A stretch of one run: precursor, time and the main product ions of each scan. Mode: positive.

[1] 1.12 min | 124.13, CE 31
peak 57.15 16
peak 80.23 33
peak 81.10 89
peak 82.07 8
peak 94.12 6
peak 95.25 55
peak 97.15 31
peak 106.09 65
peak 107.00 10
peak 124.16 999

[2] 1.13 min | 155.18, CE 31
peak 107.11 92
peak 108.15 260
peak 109.10 309
peak 136.22 84
peak 137.07 845
peak 138.06 999

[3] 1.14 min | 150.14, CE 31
peak 104.08 304
peak 133.08 999
peak 134.16 31

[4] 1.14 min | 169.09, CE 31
peak 123.15 24
peak 126.11 45
peak 141.04 999
peak 142.05 53
peak 150.42 42
peak 151.10 175
peak 152.03 297
peak 153.03 23
peak 169.15 24

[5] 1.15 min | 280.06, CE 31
peak 262.24 999

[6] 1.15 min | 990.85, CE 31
peak 494.18 369
peak 611.49 310
peak 648.47 521
peak 894.33 999
peak 970.26 295
peak 971.95 435
peak 972.84 125

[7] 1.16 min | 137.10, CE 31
peak 65.07 174
peak 73.08 67
peak 81.06 125
peak 89.89 102
peak 91.08 19
peak 93.21 56
peak 94.15 40
peak 95.19 195
peak 96.20 29
peak 99.08 23
peak 100.17 94
peak 108.27 81
peak 109.25 36
peak 110.13 16
peak 118.05 57
peak 119.09 792
peak 137.05 999

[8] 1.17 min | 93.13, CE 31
peak 57.11 76
peak 75.19 999

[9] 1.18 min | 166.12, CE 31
peak 120.12 57
peak 148.94 999

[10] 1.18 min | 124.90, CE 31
peak 57.09 70
peak 67.33 37
peak 68.14 101
peak 69.18 139
peak 79.07 60
peak 80.45 32
peak 81.23 107
peak 82.19 148
peak 83.15 47
peak 84.05 21
peak 95.02 44
peak 96.36 131
peak 97.17 276
peak 106.07 183
peak 107.17 999
peak 108.12 48
peak 125.16 106

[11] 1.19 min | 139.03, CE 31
peak 81.19 39
peak 83.09 88
peak 93.19 36
peak 95.13 90
peak 97.16 28
peak 110.13 21
peak 111.15 38
peak 121.09 999

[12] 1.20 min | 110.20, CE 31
peak 54.94 30
peak 67.24 380
peak 68.06 155
peak 69.11 24
peak 80.00 55
peak 81.17 267
peak 82.14 270
peak 83.09 436
peak 92.50 144
peak 93.18 999
peak 93.94 76
peak 95.23 59
peak 110.04 41

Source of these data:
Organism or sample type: Rattus norvegicus
MS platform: Thermo Q Exactive Orbitrap
Sample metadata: material: brain tissue; method: positive mode, reversed phase C18-PFP; chromatography: Reversed phase; ACE Excel 2 C18-PFP (100 x 2.1mm, 2um)
Study: Cocaine administration and withdrawal
